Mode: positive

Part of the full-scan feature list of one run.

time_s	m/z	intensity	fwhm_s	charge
172	132.104	1.4e1	4	-
174	231.171	4.5e1	2	-
174	235.149	3.1e1	2	-
174	288.195	1.6e1	3	-
175	169.988	1.0e1	4	-
176	100.511	8.1e0	6	-
176	319.140	4.4e1	3	-
176	135.104	3.9e1	3	-
176	247.129	1.4e1	3	-
177	342.214	3.1e1	4	-
177	328.201	1.4e1	2	-
177	110.019	1.3e1	7	-
177	130.009	7.1e0	6	-
177	116.067	6.1e0	3	-
178	143.962	7.1e0	4	-
178	142.964	5.2e0	8	-
179	141.958	2.6e1	5	-
179	111.984	1.2e1	6	-
179	111.022	2.3e1	5	-
180	114.974	1.4e1	9	-
180	100.510	1.0e1	2	-
181	320.171	1.6e1	3	-
181	141.058	1.0e1	4	-
181	704.176	6.1e0	2	-
181	229.154	1.6e1	5	-
182	113.966	5.0e1	54	-
182	143.964	8.1e0	11	-
182	112.013	7.9e0	6	-
182	171.984	4.9e0	5	-
182	111.519	4.1e0	5	-
182	117.960	8.0e0	5	-
183	130.005	6.1e0	4	-
183	141.963	3.1e1	10	-
183	447.193	4.1e0	3	-
184	145.927	1.1e1	5	-
184	206.046	3.6e1	2	-
184	116.065	6.1e0	3	-
187	110.020	8.1e0	3	-
188	157.087	3.7e1	3	-
188	135.102	1.9e1	4	-
